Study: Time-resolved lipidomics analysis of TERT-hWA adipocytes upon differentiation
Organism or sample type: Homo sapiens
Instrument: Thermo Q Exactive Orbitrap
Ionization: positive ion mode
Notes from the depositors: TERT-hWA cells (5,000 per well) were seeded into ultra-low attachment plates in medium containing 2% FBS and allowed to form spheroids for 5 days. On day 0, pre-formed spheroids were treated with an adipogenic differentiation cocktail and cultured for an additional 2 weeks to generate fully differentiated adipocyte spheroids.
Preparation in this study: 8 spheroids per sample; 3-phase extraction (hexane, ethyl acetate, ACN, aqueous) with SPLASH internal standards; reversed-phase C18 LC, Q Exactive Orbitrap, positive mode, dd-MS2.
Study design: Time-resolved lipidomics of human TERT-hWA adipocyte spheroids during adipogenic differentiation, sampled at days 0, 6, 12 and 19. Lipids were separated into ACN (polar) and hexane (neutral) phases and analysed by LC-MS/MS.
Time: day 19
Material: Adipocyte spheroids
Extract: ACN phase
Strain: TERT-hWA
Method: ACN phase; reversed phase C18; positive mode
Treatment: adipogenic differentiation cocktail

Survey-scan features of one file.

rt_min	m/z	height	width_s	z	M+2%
0.19	638.8161	1.3e4	16	-	-
0.32	282.2284	1.2e4	16	-	-
0.32	334.1866	1.1e4	16	-	-
0.37	252.1597	1.1e4	22	-	-
0.41	256.1548	9.9e3	19	-	-
0.41	305.9123	9.5e3	19	-	-
0.46	298.9006	1.4e4	24	-	-
0.46	332.9366	1.3e4	24	-	-
0.46	672.5269	1.1e4	21	-	-
0.46	344.2800	1.1e4	22	-	-
0.46	379.3617	1.0e4	16	-	-
0.50	702.7970	1.5e4	16	-	-
0.50	251.0006	1.3e4	30	-	-
0.50	312.8887	1.1e4	14	-	-
0.55	654.3332	1.8e4	19	-	-
0.77	657.3673	1.8e5	11	-	-
0.77	613.3417	1.7e5	11	-	-
0.82	294.1549	1.0e5	24	-	-
0.86	295.1527	1.6e5	27	-	-
0.86	271.1519	1.5e5	16	-	-
0.86	289.1414	1.4e5	8	-	-
0.86	275.1268	1.3e5	13	-	-
0.86	285.1310	1.1e5	16	-	-
0.86	504.3387	1.0e5	11	-	-
0.91	277.1286	1.8e5	8	-	-
0.91	281.1729	1.3e5	16	-	-
0.91	337.1989	1.2e5	11	-	-
0.91	296.2435	9.6e4	14	-	-
0.91	317.1152	9.4e4	14	-	-
0.91	282.2047	9.1e4	14	-	-
0.91	284.9614	7.5e4	27	-	-
0.91	261.1463	5.9e4	14	-	-
0.95	377.2303	1.8e5	11	-	-
0.95	370.2804	1.2e5	11	-	-
0.95	284.1861	1.1e5	11	-	-
0.95	311.2560	7.6e4	22	-	-
0.95	319.1880	6.3e4	25	-	-
0.95	305.1724	5.9e4	14	-	-
1.00	251.1622	1.9e5	14	-	-
1.00	298.2379	8.7e4	30	-	-
1.00	270.2065	8.2e4	17	-	-
1.00	272.2224	7.5e4	36	-	-
1.00	321.2044	7.2e4	14	-	-
1.00	345.2040	7.0e4	14	-	-
1.00	307.1885	6.5e4	30	-	-
1.04	257.1287	1.6e5	11	-	-
1.04	309.2048	8.8e4	38	-	-
1.04	258.2068	8.4e4	19	-	-
1.04	286.2380	8.1e4	36	-	-
1.04	281.2112	7.3e4	19	-	-
1.04	289.1779	5.9e4	16	-	-
1.04	265.1794	5.1e4	27	-	-
1.04	284.2222	4.9e4	19	-	-
1.04	256.1910	4.8e4	22	-	-
1.04	359.2192	4.5e4	14	-	-
1.04	302.2329	4.3e4	35	-	-
1.09	646.3802	1.6e5	8	-	-
1.09	311.1844	1.4e5	22	-	-
1.09	322.2587	7.8e4	16	-	-
1.09	350.2693	7.5e4	46	-	-
1.09	255.1958	6.6e4	33	-	-
1.09	377.2091	6.2e4	16	-	-
1.09	327.1930	5.8e4	16	-	-
1.09	316.2486	5.6e4	46	-	-
1.09	305.2108	5.3e4	30	-	-
1.09	311.2210	5.2e4	41	-	-
1.09	283.1903	4.9e4	33	-	-
1.09	382.2956	4.2e4	22	-	-
1.09	336.2533	3.8e4	41	-	-
1.09	346.2593	3.8e4	38	-	-
1.09	312.2170	3.3e4	11	-	-
1.09	285.2055	3.1e4	19	-	-
1.13	502.3188	1.6e5	22	-	-
1.13	516.3350	1.3e5	19	-	-
1.13	294.2642	1.2e5	11	-	-
1.13	386.2541	7.4e4	11	-	-
1.13	326.2328	4.8e4	22	-	-
1.13	354.2642	4.3e4	36	-	-
1.13	330.2278	3.7e4	19	-	-
1.13	310.2376	3.6e4	46	-	-
1.13	446.6712	2.9e4	11	-	-
1.18	279.1955	1.7e5	16	-	-
1.18	338.7967	9.3e4	30	-	-
1.18	356.2797	8.7e4	22	-	-
1.18	456.7121	8.3e4	19	-	-
1.18	334.2954	6.9e4	17	-	-
1.18	303.1949	6.0e4	22	-	-
1.18	396.7556	5.2e4	22	-	-
1.18	458.7090	5.0e4	19	-	-
1.18	454.7144	4.4e4	17	-	-
1.18	326.2691	3.4e4	41	-	-
1.18	261.1853	2.9e4	14	-	-
1.23	338.2694	1.3e5	14	-	-
1.23	303.2320	1.0e5	19	-	-
1.23	314.2326	9.8e4	22	-	-
1.23	340.7936	9.4e4	30	-	-
1.23	342.2640	9.0e4	19	-	-
1.23	329.2090	7.7e4	19	-	-
1.23	269.1747	7.3e4	27	-	-
1.23	398.7525	7.1e4	25	-	-
1.23	340.2488	6.4e4	33	-	-
1.23	296.2227	5.4e4	27	-	-
1.23	342.2278	5.1e4	19	-	-
1.23	297.2050	4.4e4	27	-	-
1.23	406.7844	4.1e4	30	-	-
1.23	308.2221	4.1e4	35	-	-
1.23	344.2434	3.8e4	27	-	-
1.23	263.2009	3.7e4	22	-	-
1.23	367.2461	3.3e4	36	-	-
1.23	370.2957	3.2e4	38	-	-
1.27	280.8381	1.3e5	35	-	-
1.27	475.2929	1.3e5	11	-	-
1.27	365.2783	1.2e5	11	-	-
1.27	282.8351	9.2e4	35	-	-
1.27	294.2410	8.8e4	14	-	-
1.27	270.2432	5.8e4	19	-	-
1.27	332.2433	5.6e4	25	-	-
1.27	257.2115	5.5e4	16	-	-
1.27	400.7496	4.1e4	19	-	-
1.27	292.2263	4.0e4	24	-	-
1.27	420.2588	4.0e4	22	-	-
1.27	317.3166	3.0e4	35	-	-
1.27	293.1964	2.3e4	35	-	-
1.32	609.3805	9.7e4	8	-	-
1.32	257.0998	9.4e4	11	-	-
1.32	285.1851	9.3e4	11	-	-
1.32	251.1280	7.1e4	14	-	-
1.32	328.2484	6.3e4	44	-	-
1.32	271.1697	4.7e4	24	-	-
1.32	283.2265	4.5e4	57	-	-
1.32	254.2483	4.5e4	19	-	-
1.32	408.7813	4.3e4	38	-	-
1.32	336.8519	2.9e4	30	-	-
1.32	277.2163	2.8e4	38	-	-
1.32	266.1391	2.4e4	121	-	-
1.36	253.1802	1.8e5	11	-	-
1.36	565.3544	1.2e5	8	2	-
1.36	325.2000	1.0e5	19	-	-
1.36	370.2592	8.3e4	16	-	-
1.36	323.2211	8.2e4	16	-	-
1.36	368.2800	6.5e4	19	-	-
1.36	358.2956	5.0e4	52	-	-
1.36	312.2172	3.4e4	19	-	-
1.36	404.8397	2.6e4	41	-	-
1.41	332.2799	1.9e5	14	-	-
1.41	543.3415	1.3e5	11	-	-
1.41	352.2851	1.3e5	19	-	-
1.41	521.3280	1.2e5	8	-	-
1.41	343.1321	1.1e5	14	-	-
1.41	337.2355	8.7e4	19	-	-
1.41	356.2433	7.2e4	30	-	-
1.41	376.3065	6.8e4	11	-	-
1.41	346.2956	3.5e4	24	-	-
1.41	374.2540	2.9e4	13	-	-
1.41	300.1809	1.9e4	22	-	-
1.45	499.3151	1.0e5	11	-	-
1.45	287.2007	8.3e4	38	-	-
1.45	293.2103	7.9e4	44	-	-
1.45	332.2589	6.4e4	13	-	-
1.45	334.2744	4.3e4	35	-	-
1.45	370.2017	4.2e4	11	-	-
1.45	271.2060	2.3e4	40	-	-
1.45	284.8383	2.1e4	22	-	-
1.50	466.2939	1.1e5	11	-	-
1.50	316.2851	6.7e4	24	-	-
1.50	364.8107	6.1e4	214	-	-
1.50	348.8256	5.9e4	268	-	-
1.50	366.3010	3.2e4	49	-	-
1.50	352.2486	3.1e4	33	-	-
1.50	422.7698	3.0e4	105	-	-
1.50	388.2696	1.8e4	11	-	-
1.54	360.1811	1.6e5	11	-	-
1.54	365.1365	1.3e5	11	-	-
1.54	384.2751	1.2e5	14	-	-
1.54	339.2171	1.2e5	11	-	-
1.54	277.1802	1.1e5	14	-	-
1.54	271.1156	4.8e4	22	-	-
1.54	364.2847	4.0e4	19	-	-
1.54	390.3221	3.0e4	24	-	-
1.54	278.2120	2.8e4	19	-	-
1.54	253.1439	2.5e4	14	-	-
1.59	307.1886	1.3e5	11	-	-
1.59	382.2593	7.8e4	11	-	-
1.59	378.3220	5.2e4	16	-	-
1.59	271.1909	4.8e4	16	-	-
1.59	255.1787	2.3e4	14	-	-
1.63	310.2746	1.4e5	11	-	-
1.63	294.2429	1.0e5	14	-	-
1.63	330.2642	5.5e4	49	-	-
1.63	400.3068	2.8e4	14	-	-
1.63	304.1759	2.0e4	16	-	-
1.63	488.7990	1.9e4	22	-	-
1.68	372.2749	1.2e5	14	-	-
1.68	415.1065	1.1e5	14	-	-
1.68	251.2009	1.0e5	11	-	-
1.68	477.0973	9.6e4	14	-	-
1.68	380.2234	8.6e4	11	-	-
1.68	330.1704	8.2e4	8	-	-
1.68	499.0796	7.2e4	14	-	-
1.68	403.2997	6.0e4	11	1	-
1.68	483.0941	4.8e4	11	-	-
1.68	398.1744	4.4e4	11	-	-
1.68	417.1032	4.0e4	11	-	-
1.68	261.2215	3.5e4	53	-	-
1.68	289.1790	3.3e4	11	-	-
1.68	473.0653	3.1e4	11	-	-
1.68	557.0382	3.0e4	11	-	-
1.68	551.0818	2.9e4	11	-	-
1.68	481.3574	2.2e4	16	-	-
1.68	290.1350	1.9e4	38	-	-
1.72	425.1354	1.1e5	14	-	-
1.72	288.2538	8.9e4	14	-	-
1.72	664.4644	8.6e4	8	-	-
1.72	493.1230	6.4e4	14	-	-
1.72	412.3066	5.1e4	14	-	-
1.72	256.3003	2.9e4	11	-	-
1.72	290.2329	2.6e4	43	-	-
1.77	620.4380	1.1e5	8	-	-
1.77	529.3834	8.2e4	11	-	-
1.77	368.3165	5.5e4	22	-	-
1.77	314.3057	5.3e4	11	-	-
1.77	345.2402	4.4e4	46	-	-
1.77	286.2745	4.4e4	43	-	-
1.77	347.2561	3.5e4	16	-	-
1.77	416.3381	2.5e4	14	-	-
1.81	485.3568	1.7e5	11	-	-
1.81	489.3580	1.7e5	11	-	-
1.81	416.2683	1.5e5	11	-	-
1.81	576.4114	1.3e5	11	-	-
1.81	507.3701	1.2e5	11	2	-
1.81	577.4119	8.1e4	11	-	-
1.81	572.4376	7.6e4	13	-	-
1.81	289.2165	7.3e4	49	-	-
1.81	298.3472	4.7e4	22	-	-
1.81	370.3324	2.4e4	22	-	-
1.81	365.3462	2.3e4	13	-	-
1.86	324.2535	1.8e5	13	-	-
1.86	592.3737	1.8e5	11	-	-
1.86	460.2946	1.7e5	11	-	-
1.86	532.3853	1.4e5	11	-	-
1.86	368.2927	1.4e5	8	-	-
1.86	528.4117	1.1e5	11	-	-
1.86	532.3526	9.7e4	11	-	-
1.86	636.3997	8.8e4	11	-	-
1.86	480.3540	8.5e4	147	-	-
1.86	340.2616	8.5e4	8	-	-
1.86	469.3937	6.8e4	13	-	-
1.86	346.8806	4.7e4	169	-	-
1.86	285.0639	4.5e4	134	-	-
1.86	339.2527	3.2e4	46	-	-
1.86	285.1313	3.1e4	19	-	-
1.86	273.2214	2.9e4	32	-	-
1.86	360.2385	2.8e4	61	-	-
1.86	436.7977	2.6e4	104	-	-
1.86	352.8246	2.4e4	40	-	-
1.90	310.2017	1.4e5	11	-	-
1.90	352.2486	1.3e5	11	-	-
1.90	488.3592	1.3e5	11	-	-
1.90	484.3853	1.2e5	13	-	-
1.90	284.8702	1.2e5	257	-	-
1.90	307.2268	9.3e4	11	-	-
1.90	380.2800	9.0e4	13	-	-
1.90	356.9099	7.3e4	246	-	-
1.90	491.3748	7.0e4	13	-	-
1.90	366.2644	7.0e4	16	-	-
1.90	294.8660	6.7e4	198	-	-
1.90	338.2325	5.8e4	13	-	-
1.90	702.5012	5.4e4	13	-	-
1.90	399.1785	5.3e4	16	-	-
1.90	350.8223	4.6e4	249	-	-
1.90	482.8562	3.7e4	180	-	-
1.90	374.3270	3.7e4	64	-	-
1.90	566.8143	3.3e4	169	-	-
1.90	550.8444	3.1e4	104	-	-
1.90	392.2650	3.0e4	19	-	-
1.90	326.2541	2.5e4	62	-	-
1.90	330.2281	2.5e4	30	-	-
1.90	294.1702	2.3e4	27	-	-
1.90	272.1498	2.2e4	24	-	-
1.90	430.8544	2.1e4	16	-	-
1.90	364.8505	2.0e4	21	-	-
1.95	820.6004	1.8e5	11	1	-
1.95	440.3591	1.4e5	13	-	-
1.95	276.2175	1.1e5	13	-	-
1.95	318.2431	1.0e5	13	-	-
1.95	658.4750	7.9e4	11	-	-
1.95	278.8937	7.1e4	129	-	-
1.95	393.3096	7.0e4	11	-	-
1.95	318.3008	6.2e4	11	-	-
1.95	340.2850	4.5e4	75	-	-
1.95	300.8224	2.8e4	32	-	-
1.95	364.3059	2.7e4	67	-	-
1.95	374.2906	2.5e4	46	-	-
1.95	420.8119	2.4e4	96	-	-
1.95	280.8905	2.2e4	56	-	-
1.95	350.2542	2.1e4	24	-	-
1.99	320.2587	9.0e4	13	-	-
1.99	294.8786	3.5e4	147	-	-
1.99	322.2735	2.5e4	24	-	-
2.04	396.3327	1.2e5	13	-	-
2.04	614.4483	1.1e5	11	-	-
2.04	400.3067	6.3e4	11	-	-
2.04	810.5590	5.2e4	11	-	-
2.04	372.3111	4.5e4	24	-	-
2.04	283.8903	2.1e4	19	-	-
2.08	426.3221	1.9e5	13	-	-
2.08	570.4226	1.6e5	11	-	-
2.08	352.3062	1.6e5	13	-	-
2.08	338.3058	1.6e5	11	-	-
2.08	398.2908	1.2e5	11	-	-
2.08	520.3960	5.0e4	13	-	-
2.08	295.2269	4.4e4	99	-	-
2.08	271.2271	4.1e4	83	-	-
2.08	412.1899	3.0e4	16	-	-
2.08	368.8099	2.8e4	96	-	-
2.12	439.1509	1.0e5	16	-	-
2.12	766.5322	8.2e4	11	-	-
2.12	491.1129	7.6e4	16	-	-
2.12	429.1223	5.9e4	16	-	-
2.12	513.0953	5.7e4	13	-	-
2.12	394.2391	5.2e4	13	-	-
2.12	507.1386	5.0e4	16	-	-
2.12	335.2794	3.9e4	11	-	-
2.12	497.1097	3.6e4	13	-	-
2.12	394.2591	3.2e4	93	-	-
2.12	575.1259	3.2e4	13	-	-
2.12	417.3154	3.1e4	11	-	-
2.17	722.5058	1.7e5	11	1	-
2.17	305.2689	1.3e5	16	-	-
2.17	536.8932	2.7e4	21	-	-
2.17	275.2005	2.1e4	16	-	-
2.21	390.2855	1.3e5	11	-	-
2.21	401.2327	1.2e5	11	-	-
2.21	367.2095	9.2e4	11	-	-
2.21	362.2540	7.6e4	16	-	-
2.21	558.4034	4.6e4	29	2	-
2.21	283.1906	2.0e4	27	-	-
2.26	258.2795	1.4e5	16	-	-
2.26	374.2693	1.4e5	8	-	-
2.26	329.2113	1.4e5	8	-	-
2.26	389.1122	1.3e5	11	-	-
2.26	261.2427	1.3e5	16	-	-
2.26	368.2799	7.1e4	13	-	-
2.26	253.2162	5.8e4	24	-	-
2.26	568.3410	5.1e4	13	-	-
2.26	340.2486	5.0e4	19	-	-
2.26	514.3774	4.9e4	40	2	-
2.26	293.1742	4.3e4	27	-	-
2.26	298.2745	3.5e4	53	-	-
2.26	602.4301	3.1e4	27	-	-
2.26	391.1077	3.0e4	13	-	-
2.26	426.8018	2.6e4	40	-	-
2.26	296.8629	2.5e4	40	-	-
2.26	291.2317	2.3e4	37	-	-
2.30	264.2536	1.5e5	19	-	-
2.30	376.2850	1.5e5	19	-	-
2.30	422.3482	1.3e5	11	-	-
2.30	288.9223	1.3e5	289	-	-
2.30	278.2693	8.2e4	19	-	-
2.30	852.5686	6.5e4	11	-	-
2.30	549.4166	5.8e4	11	-	-
2.30	492.3646	5.6e4	40	-	-
2.30	470.3512	5.5e4	40	2	-
2.30	580.4167	3.8e4	29	2	-
2.30	318.1664	3.1e4	112	-	-
2.30	481.3574	2.2e4	75	-	-
2.35	507.3696	1.2e5	16	-	-
2.35	808.5428	1.0e5	8	-	-
2.35	542.4270	5.6e4	11	-	-
2.35	536.3904	5.3e4	27	-	-
2.35	313.2158	5.1e4	16	-	-
2.35	328.2850	3.8e4	209	-	-
2.35	420.2604	3.4e4	85	-	-
2.39	573.3043	1.5e5	8	-	-
2.39	378.3219	1.4e5	13	-	-
2.39	485.3568	1.3e5	16	-	-
2.39	544.3411	1.3e5	13	-	-
2.39	350.2905	6.7e4	13	-	-
2.39	498.4009	4.8e4	19	-	-
2.39	258.2432	3.5e4	24	-	-
2.39	283.1756	2.9e4	40	-	-
2.39	834.6157	2.5e4	29	-	-
2.39	388.3427	2.2e4	35	-	-
2.43	764.5165	1.0e5	11	-	-
2.43	323.2204	6.7e4	21	-	-
2.43	448.3386	4.6e4	24	-	-
2.43	414.8685	3.9e4	209	-	-
2.43	492.8662	3.0e4	29	-	-
2.43	277.2163	2.2e4	13	-	-
2.48	720.4906	8.3e4	11	-	-
2.48	429.3194	6.7e4	11	-	-
2.48	530.4058	6.6e4	11	-	-
2.48	454.3747	4.6e4	19	-	-
2.48	790.5896	4.2e4	56	-	-
2.48	352.3214	3.4e4	13	-	-
2.48	360.2093	2.1e4	34	-	-
2.52	441.3308	1.8e5	11	-	-
2.52	584.4380	6.9e4	11	-	-
2.52	578.4381	4.7e4	11	-	-
2.52	362.8661	4.6e4	195	-	-
